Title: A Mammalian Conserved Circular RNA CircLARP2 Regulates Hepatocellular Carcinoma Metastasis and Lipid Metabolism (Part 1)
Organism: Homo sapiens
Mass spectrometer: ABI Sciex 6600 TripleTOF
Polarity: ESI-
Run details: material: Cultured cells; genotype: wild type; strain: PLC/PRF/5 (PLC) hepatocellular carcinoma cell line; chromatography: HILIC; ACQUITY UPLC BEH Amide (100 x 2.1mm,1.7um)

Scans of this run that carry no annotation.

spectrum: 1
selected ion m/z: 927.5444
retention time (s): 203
mz|height
241.0071|2
553.2524|2
553.2921|2
581.2888|2
720.4331|2
720.4595|2
720.4859|2
721.4669|3
805.0138|2
805.4324|3
805.4604|5
805.5082|3
805.9869|2
807.4835|100
808.4141|2
808.4460|2
808.4860|9
808.5179|7
867.4274|2
891.4285|2
891.4872|3
909.5087|2
END

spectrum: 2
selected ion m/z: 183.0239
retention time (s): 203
mz|height
80.9671|100
END

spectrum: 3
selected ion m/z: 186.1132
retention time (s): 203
mz|height
41.9989|100
END

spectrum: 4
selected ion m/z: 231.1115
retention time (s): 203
mz|height
42.0017|21
74.0257|100
84.0789|10
87.0042|10
88.0374|10
96.0774|10
96.9208|10
125.9919|10
126.0013|41
185.0955|21
END

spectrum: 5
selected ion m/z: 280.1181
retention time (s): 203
mz|height
74.0245|67
88.0388|67
100.0709|33
102.0584|100
116.0499|100
116.0696|67
128.0267|33
128.0665|67
128.0760|100
130.0603|33
130.0699|33
135.0476|67
142.0666|67
146.0483|67
146.8663|100
146.8748|33
159.0990|67
187.0909|33
203.0828|67
218.1108|67
218.1191|33
231.1048|33
END

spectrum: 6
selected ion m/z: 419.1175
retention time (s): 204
mz|height
267.2072|100
END

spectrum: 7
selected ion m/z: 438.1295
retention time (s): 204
mz|height
142.9691|100
152.9927|100
323.1319|100
332.0840|100
END

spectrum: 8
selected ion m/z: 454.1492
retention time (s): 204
mz|height
146.8629|50
198.0819|50
215.1101|50
418.1608|100
418.2010|50
END

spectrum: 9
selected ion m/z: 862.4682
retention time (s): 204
mz|height
78.9567|25
223.0022|25
240.9938|25
241.0113|50
281.2535|25
344.7313|25
419.2419|25
419.2534|25
579.2811|25
580.2759|25
594.4798|25
596.5544|25
775.5233|75
859.8329|100
859.8494|25
END

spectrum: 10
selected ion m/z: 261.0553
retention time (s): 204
mz|height
78.9904|50
97.0398|100
144.8722|100
END

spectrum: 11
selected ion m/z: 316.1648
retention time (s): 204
mz|height
130.0923|100
143.1119|50
143.1220|50
163.0401|50
END

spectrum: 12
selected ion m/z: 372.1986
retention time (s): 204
mz|height
74.0257|50
97.0647|50
129.0718|50
130.0811|50
130.0939|50
198.9470|50
256.1945|50
277.1775|50
294.2141|100
326.2081|50
338.1985|50
342.2104|100
END

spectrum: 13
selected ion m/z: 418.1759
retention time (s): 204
mz|height
94.9212|100
130.0843|100
284.0789|100
END

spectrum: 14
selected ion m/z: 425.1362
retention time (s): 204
mz|height
74.0233|25
117.0344|25
140.9800|25
155.0872|50
156.0687|25
192.0377|50
192.0610|50
211.1224|50
229.1203|50
229.1395|50
255.1116|100
255.1274|25
273.1219|25
347.1513|25
354.9864|25
END

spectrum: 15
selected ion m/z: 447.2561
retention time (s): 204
mz|height
74.0245|50
242.1098|50
255.1094|50
295.0655|50
303.9779|50
403.2202|50
447.2542|100
END

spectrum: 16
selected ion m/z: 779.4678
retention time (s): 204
mz|height
779.4687|100
779.5118|29
END

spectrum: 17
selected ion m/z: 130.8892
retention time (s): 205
mz|height
130.8981|100
END

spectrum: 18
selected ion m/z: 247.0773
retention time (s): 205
mz|height
59.0150|100
74.0221|33
75.0058|67
83.0527|100
113.0483|33
156.0722|33
END

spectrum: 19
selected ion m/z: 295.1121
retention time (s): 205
mz|height
46.9976|100
END

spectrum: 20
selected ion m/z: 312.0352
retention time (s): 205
mz|height
120.9799|100
164.0716|50
226.0531|50
241.0833|50
276.1118|50
END

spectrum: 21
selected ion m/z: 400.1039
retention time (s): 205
mz|height
92.9249|50
150.0318|50
312.1013|50
314.1028|100
END

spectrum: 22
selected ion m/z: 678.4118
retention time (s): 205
mz|height
94.9254|50
210.8408|50
419.2650|100
591.3596|100
END

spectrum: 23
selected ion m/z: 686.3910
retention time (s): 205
mz|height
268.8037|33
656.3785|100
END

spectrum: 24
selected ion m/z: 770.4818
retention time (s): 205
mz|height
70.9430|50
281.2488|50
342.1404|100
518.6035|50
683.4831|50
686.3846|50
END

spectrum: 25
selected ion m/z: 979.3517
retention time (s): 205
mz|height
693.9705|33
770.4916|33
805.9905|33
852.4655|33
896.4990|33
919.4940|67
932.4066|33
932.5096|33
943.4791|100
943.5179|67
944.4591|33
END

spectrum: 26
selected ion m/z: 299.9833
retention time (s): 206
mz|height
83.0269|50
91.0529|50
92.9262|100
110.0622|50
154.0459|50
213.0560|100
282.0691|50
END

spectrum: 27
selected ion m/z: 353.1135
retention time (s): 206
mz|height
43.0001|33
91.0502|33
96.9580|67
140.9766|100
148.0400|33
229.1392|67
250.0800|33
250.1000|33
353.1167|33
END

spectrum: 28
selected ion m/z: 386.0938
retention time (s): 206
mz|height
41.9952|33
91.0502|33
154.0999|33
158.0602|67
229.1286|100
272.1402|67
352.2090|33
END

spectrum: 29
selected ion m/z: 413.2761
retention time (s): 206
mz|height
73.0424|33
130.0890|100
140.0588|33
208.1337|33
229.1286|33
255.0845|100
256.0953|33
312.2648|33
369.2721|67
END

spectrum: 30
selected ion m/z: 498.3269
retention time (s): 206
mz|height
70.9429|33
72.9368|33
72.9440|33
87.9741|67
89.9714|67
108.9242|33
123.9450|33
125.9397|33
140.9732|67
142.9740|100
144.9668|33
193.9681|33
193.9798|33
195.9693|67
197.9709|67
246.9832|33
301.9769|33
302.0013|33
302.9764|67
303.9702|67
305.9726|33
354.9728|67
356.9744|33
407.9824|33
408.9792|33
409.9915|67
464.9704|67
498.3320|67
END

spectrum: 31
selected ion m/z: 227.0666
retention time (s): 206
mz|height
56.9818|50
94.9225|100
102.0044|50
END

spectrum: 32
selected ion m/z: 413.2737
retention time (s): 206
mz|height
73.0400|9
130.0858|27
135.0262|9
144.9820|9
164.1434|9
195.9772|9
208.1397|18
212.0829|9
255.0867|100
256.1313|9
257.0902|9
275.0571|9
312.2598|9
353.0507|18
369.2775|9
371.0401|9
375.1194|9
END

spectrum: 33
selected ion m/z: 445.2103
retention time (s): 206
mz|height
70.9429|50
74.9376|50
87.9754|100
140.9782|100
142.9639|50
142.9773|50
148.0400|50
195.9792|100
197.9650|50
248.9746|50
255.0732|50
255.0845|50
256.0931|50
327.0839|50
358.1035|50
369.2775|50
409.3373|50
413.2728|100
445.2087|100
END

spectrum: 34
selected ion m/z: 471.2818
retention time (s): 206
mz|height
187.0888|33
441.2594|100
END

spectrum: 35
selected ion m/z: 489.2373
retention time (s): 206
mz|height
123.9497|33
140.9732|67
142.9723|33
193.9798|100
195.9713|67
197.9690|33
246.9699|33
248.9791|67
299.9682|33
301.9745|67
390.1368|33
441.2683|33
459.2314|100
471.2451|33
489.2427|33
END

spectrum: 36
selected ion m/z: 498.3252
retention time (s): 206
mz|height
70.9453|25
87.9714|75
89.9688|25
92.9262|25
125.9444|50
140.9749|50
142.9622|25
142.9740|50
144.9735|25
193.9798|75
195.9752|50
197.9729|25
246.9699|25
248.9746|25
250.9718|25
301.9745|75
302.9764|50
303.9776|25
354.9860|50
356.9850|50
357.9759|25
407.9966|25
409.9772|25
409.9915|25
459.2012|25
460.9825|25
489.2397|50
498.3225|100
END

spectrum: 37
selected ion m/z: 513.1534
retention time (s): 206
mz|height
140.9766|67
142.9756|33
148.8652|33
179.0210|33
179.0322|33
193.9779|100
195.9752|100
477.2642|100
477.2765|33
498.3037|33
498.3759|33
END

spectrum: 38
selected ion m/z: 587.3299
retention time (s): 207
mz|height
87.9701|100
140.9699|100
408.9735|100
434.4704|100
477.2580|100
END

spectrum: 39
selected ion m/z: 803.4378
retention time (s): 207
mz|height
425.3949|50
498.3037|50
498.9846|100
END

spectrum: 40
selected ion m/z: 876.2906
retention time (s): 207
mz|height
92.9262|33
94.9280|33
550.5447|33
554.5776|33
594.5511|67
612.5078|33
626.4337|33
626.5217|33
803.3867|67
803.4304|100
803.4742|67
840.4455|33
END

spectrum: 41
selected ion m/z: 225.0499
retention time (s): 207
mz|height
92.9303|50
119.0449|50
134.0647|100
END

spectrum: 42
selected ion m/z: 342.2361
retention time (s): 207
mz|height
92.9330|67
94.9294|67
130.0842|100
135.0296|33
148.8636|33
150.8848|33
151.0177|33
172.0550|33
211.1346|33
211.1488|33
256.2034|33
298.2357|33
END

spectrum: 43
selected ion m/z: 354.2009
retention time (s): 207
mz|height
70.9418|50
87.9675|100
89.9701|50
140.9683|50
142.9673|50
144.8755|50
146.8645|100
148.0760|50
148.8653|50
185.1585|50
187.1004|50
223.1006|50
300.9280|50
END

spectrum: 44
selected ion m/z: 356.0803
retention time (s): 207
mz|height
72.9452|50
87.9754|100
89.9728|100
92.9235|50
140.9683|50
142.9723|50
146.8662|100
150.8848|50
193.9760|50
208.0547|50
227.0681|50
227.0829|100
238.0601|50
301.9209|50
310.2148|50
END

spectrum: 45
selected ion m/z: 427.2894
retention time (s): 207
mz|height
87.9715|50
123.9451|50
130.0826|50
142.9673|50
193.9819|100
195.9812|100
246.9833|50
301.9868|50
303.9850|100
383.3008|50
409.9745|50
END

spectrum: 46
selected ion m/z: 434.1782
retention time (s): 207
mz|height
70.9442|67
87.9675|33
92.9276|33
94.9267|33
140.9750|67
142.9740|67
193.9779|100
230.1316|33
237.1374|33
255.1496|67
398.2019|67
399.2036|33
END

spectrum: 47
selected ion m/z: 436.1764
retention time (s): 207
mz|height
92.9276|67
94.9239|33
125.9413|33
140.9716|33
142.9707|67
152.9909|33
193.9760|33
195.9694|33
247.9315|33
248.9770|33
255.0778|100
255.0891|33
255.1362|33
303.9679|33
398.1963|67
END

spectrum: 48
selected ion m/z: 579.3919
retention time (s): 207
mz|height
142.9740|100
END

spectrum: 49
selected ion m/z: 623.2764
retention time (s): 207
mz|height
140.9783|40
193.9721|20
195.9694|20
462.9820|20
463.9773|20
557.2747|100
569.2532|20
579.3349|20
579.3654|60
579.3788|80
580.2383|20
580.3872|20
587.2794|20
END

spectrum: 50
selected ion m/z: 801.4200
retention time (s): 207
mz|height
432.2562|50
498.9785|50
534.9827|50
557.2448|50
557.2979|100
624.3432|50
714.4968|50
727.3467|50
END

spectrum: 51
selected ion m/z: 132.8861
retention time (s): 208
mz|height
78.9604|100
97.9276|100
132.8877|100
END
